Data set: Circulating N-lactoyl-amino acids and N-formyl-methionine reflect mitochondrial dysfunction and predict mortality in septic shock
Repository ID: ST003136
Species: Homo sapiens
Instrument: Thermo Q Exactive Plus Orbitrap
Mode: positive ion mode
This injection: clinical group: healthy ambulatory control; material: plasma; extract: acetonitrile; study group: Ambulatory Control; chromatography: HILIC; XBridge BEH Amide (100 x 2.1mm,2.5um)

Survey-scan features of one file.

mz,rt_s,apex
172.072,275,4.0e4
321.976,275,3.8e4
105.000,275,3.7e4
187.108,275,3.5e4
196.985,276,4.2e5
389.131,276,1.6e5
104.099,276,1.6e5
104.115,276,1.4e5
118.072,277,5.6e5
350.121,277,3.2e5
118.099,277,2.9e5
367.150,277,2.2e5
356.141,277,1.9e5
104.095,277,1.9e5
373.170,277,1.1e5
104.119,277,9.6e4
395.151,277,8.7e4
372.102,277,7.1e4
328.139,278,4.6e5
144.095,278,4.1e5
128.953,278,2.6e5
334.159,278,2.6e5
182.058,278,1.9e5
199.001,278,1.6e5
144.045,278,1.3e5
275.196,278,1.1e5
96.922,278,1.0e5
273.121,279,5.7e5
309.178,279,3.7e5
236.162,279,2.5e5
260.149,279,2.2e5
262.178,279,1.5e5
299.137,279,1.1e5
107.967,279,7.2e4
93.021,279,7.2e4
136.062,279,6.8e4
86.096,281,9.4e5
317.207,281,2.0e5
258.144,281,9.8e4
222.183,281,7.7e4
343.927,281,7.1e4
212.074,281,5.6e4
104.103,282,8.7e5
88.076,282,4.7e5
317.056,282,2.1e5
490.989,282,1.9e5
129.102,282,1.1e5
339.038,282,6.5e4
433.031,283,7.3e5
105.104,283,5.6e5
104.102,283,3.2e5
91.054,283,3.0e5
449.005,283,2.3e5
245.947,283,1.7e5
104.101,283,1.5e5
104.142,283,1.5e5
72.044,283,5.7e4
87.055,283,5.2e4
178.086,284,9.4e5
98.096,284,8.5e5
427.023,284,5.9e5
244.079,284,5.3e5
156.077,284,3.8e5
148.114,284,2.7e5
177.134,284,2.5e5
185.004,284,1.2e5
126.055,284,6.2e4
141.041,284,5.8e4
228.010,285,7.9e5
226.045,285,7.9e5
94.065,285,7.6e5
88.076,285,5.0e5
307.026,285,4.8e5
799.109,285,4.3e5
243.984,285,2.3e5
134.118,285,1.6e5
258.108,285,1.6e5
233.063,285,1.5e5
638.052,285,1.4e5
126.066,285,1.3e5
616.070,285,1.3e5
636.086,285,1.0e5
348.068,285,9.2e4
206.028,285,8.3e4
220.037,285,7.8e4
815.082,285,7.0e4
260.053,285,6.3e4
127.086,285,6.1e4
227.079,285,5.5e4
430.161,285,5.5e4
95.049,287,8.8e5
204.063,287,6.2e5
118.065,287,4.7e5
121.065,287,3.7e5
183.078,287,2.8e5
137.060,287,1.6e5
103.054,287,1.6e5
134.060,287,1.5e5
495.075,287,1.4e5
190.025,287,1.0e5
164.070,287,8.3e4
494.079,287,8.3e4
152.071,287,7.7e4
323.000,287,7.5e4
109.065,287,6.5e4
286.128,288,3.4e5
104.119,288,2.3e5
107.049,288,2.2e5
408.073,288,1.8e5
246.095,288,1.7e5
349.073,288,1.7e5
241.079,288,1.5e5
306.030,288,1.1e5
413.083,288,9.4e4
260.160,288,8.5e4
223.107,288,6.7e4
385.070,288,6.4e4
242.019,288,5.2e4
550.193,288,5.1e4
201.160,288,4.2e4
196.023,289,5.8e5
407.075,289,3.4e5
160.037,289,3.4e5
390.105,289,3.1e5
104.096,289,1.1e5
279.084,289,1.0e5
241.155,289,9.9e4
221.075,289,8.7e4
223.965,289,5.9e4
172.072,289,4.5e4
196.108,290,4.8e5
185.960,290,2.2e5
118.101,290,2.2e5
201.984,290,2.1e5
139.052,290,1.8e5
147.076,290,1.3e5
406.079,290,9.3e4
169.058,290,6.8e4
558.232,290,6.3e4
76.039,290,5.2e4
237.087,290,5.1e4
188.103,291,7.8e5
122.081,291,7.1e5
136.043,291,4.9e5
110.060,291,3.7e5
307.095,291,2.1e5
670.044,291,1.7e5
162.050,291,1.7e5
115.061,291,1.5e5
159.113,291,1.3e5
96.081,291,9.6e4
134.081,291,9.6e4
692.026,291,8.2e4
810.599,291,7.8e4
89.071,291,4.8e4
786.597,291,4.3e4
194.102,291,3.8e4
398.033,293,8.7e5
74.024,293,8.7e5
212.103,293,6.1e5
218.150,293,3.8e5
648.062,293,3.8e5
273.018,293,3.7e5
157.097,293,3.1e5
585.555,293,2.8e5
98.035,293,2.4e5
710.569,293,1.8e5
126.015,293,1.3e5
368.116,293,1.2e5
315.127,293,1.1e5
620.139,293,9.7e4
721.559,293,8.7e4
155.081,293,8.6e4
169.061,293,6.5e4
759.570,293,6.4e4
337.142,293,6.4e4
760.581,293,6.1e4
533.110,293,6.1e4
283.082,293,5.6e4
195.121,293,4.6e4
211.144,293,4.6e4
408.179,293,4.1e4
90.037,293,3.6e4
493.130,294,8.1e5
171.076,294,7.8e5
618.144,294,4.9e5
130.050,294,2.8e5
868.174,294,1.3e5
898.091,294,1.1e5
460.540,294,6.9e4
140.071,294,6.9e4
909.081,294,6.6e4
147.113,294,3.9e4
300.174,295,8.2e5
127.021,295,5.3e5
501.065,295,4.8e5
85.028,295,3.5e5
626.080,295,3.4e5
143.048,295,3.3e5
376.051,295,3.3e5
218.092,295,2.9e5
127.019,295,2.7e5
743.159,295,2.4e5
99.066,295,1.1e5
301.118,295,8.5e4
783.570,295,8.0e4
765.140,295,7.3e4
176.092,295,7.1e4
835.583,295,5.4e4
80.964,295,5.4e4
85.896,295,4.5e4
477.212,295,4.5e4
142.086,295,4.3e4
113.071,295,4.2e4
167.048,296,7.4e5
114.055,296,3.4e5
795.058,296,3.2e5
174.112,296,2.3e5
184.091,296,2.2e5
381.105,296,1.4e5
586.553,296,1.4e5
397.079,296,1.1e5
400.028,296,1.1e5
539.021,296,7.8e4
597.544,296,6.9e4
659.553,296,5.1e4
316.136,297,7.3e5
117.073,297,5.4e5
204.109,297,3.6e5
180.102,297,2.0e5
163.978,297,1.9e5
244.111,297,1.8e5
258.046,297,7.1e4
189.031,297,4.6e4
205.121,298,9.2e5
410.257,298,7.5e5
322.156,298,5.0e5
420.015,298,4.5e5
100.112,298,2.8e5
208.140,298,1.9e5
321.202,298,1.9e5
332.110,298,1.4e5
210.160,298,1.2e5
338.130,298,8.1e4
102.091,300,4.2e5
441.997,300,3.4e5
167.031,300,3.2e5
185.960,300,2.6e5
432.270,300,2.3e5
463.979,300,2.0e5
610.974,300,1.3e5
160.034,301,8.9e5
252.115,301,6.5e5
316.982,301,5.0e5
196.023,301,4.8e5
197.090,301,2.3e5
82.065,301,2.3e5
286.119,301,9.6e4
171.981,301,7.9e4
204.030,302,8.5e5
195.074,302,5.7e5
208.094,302,4.0e5
233.063,302,4.0e5
359.124,302,3.3e5
162.112,302,2.6e5
433.236,302,2.5e5
228.086,302,2.5e5
160.037,302,2.3e5
295.000,302,2.2e5
166.083,302,2.1e5
231.134,302,2.1e5
153.064,302,2.0e5
96.044,302,1.9e5
95.060,302,1.8e5
226.068,302,1.6e5
251.136,302,1.3e5
230.152,302,1.3e5
216.009,302,1.2e5
501.198,302,1.1e5
221.025,302,7.0e4
134.092,303,8.7e5
131.081,303,6.6e5
199.069,303,6.6e5
284.149,303,6.3e5
212.103,303,5.8e5
175.108,303,3.8e5
176.128,303,3.2e5
158.092,303,3.1e5
395.156,303,2.8e5
224.113,303,2.5e5
225.067,303,2.0e5
221.042,303,1.9e5
408.073,303,1.8e5
430.161,303,1.7e5
359.135,303,1.7e5
230.133,303,1.6e5
299.085,303,1.5e5
249.096,303,1.3e5
398.125,303,9.8e4
126.091,303,7.4e4
383.115,304,8.2e5
225.046,304,5.3e5
145.097,304,4.4e5
98.060,304,2.4e5
541.082,304,9.1e4
277.103,304,8.1e4
74.024,304,7.8e4
197.053,305,4.7e5
88.039,305,3.3e5
230.113,305,1.8e5
648.334,305,1.4e5
169.058,305,1.2e5
258.046,305,9.5e4
177.087,305,8.7e4
388.132,305,8.5e4
175.119,305,7.5e4
572.234,305,5.3e4
391.101,307,8.8e5
158.067,307,7.1e5
174.124,307,5.7e5
221.063,307,4.4e5
174.087,307,4.2e5
228.975,307,3.7e5
403.142,307,2.8e5
396.126,307,2.7e5
390.105,307,2.5e5
209.083,307,2.4e5
509.162,307,2.3e5
227.083,307,2.2e5
116.087,307,2.1e5
245.149,307,1.5e5
161.128,307,1.3e5
203.139,307,1.2e5
128.107,307,1.2e5
415.132,307,9.3e4
464.242,307,8.6e4
139.050,307,8.5e4
220.030,307,8.2e4
115.062,307,8.0e4
786.599,307,7.6e4
306.048,308,5.8e5
204.087,308,5.6e5
138.055,308,5.3e5
240.095,308,5.0e5
118.122,308,4.4e5
147.076,308,3.9e5
112.050,308,3.7e5
130.050,308,3.0e5
86.060,308,2.9e5
272.076,308,2.3e5
261.088,308,2.1e5
192.086,308,2.0e5
82.945,308,2.0e5
217.118,308,1.8e5
243.095,308,1.7e5
201.087,308,1.7e5
385.233,308,1.5e5
328.030,308,1.5e5
247.059,308,1.4e5
115.049,308,1.4e5
413.095,308,1.3e5
218.113,308,1.3e5
175.071,308,1.2e5
220.118,308,1.1e5
178.086,308,1.0e5
464.052,308,9.4e4
402.145,308,9.1e4
241.129,308,9.0e4
95.049,308,8.5e4
760.583,308,8.3e4
261.011,308,8.3e4
207.066,308,7.4e4
224.095,308,6.5e4
199.180,308,5.7e4
121.065,308,5.7e4
204.134,309,9.0e5
80.948,309,5.6e5
123.044,309,4.1e5
119.016,309,3.5e5
123.055,309,3.2e5
150.077,309,3.1e5
340.113,309,2.7e5
184.072,309,2.6e5
111.055,309,2.2e5
91.054,309,2.0e5
186.076,309,1.8e5
160.060,309,1.6e5
109.029,309,1.5e5
126.055,309,1.5e5
239.106,309,1.5e5
294.100,309,1.4e5
386.146,309,1.1e5
103.050,309,1.1e5
519.100,309,9.4e4
118.050,309,9.2e4
146.060,309,8.3e4
267.145,309,7.2e4
115.087,309,6.6e4
221.092,309,6.4e4
87.045,309,5.8e4
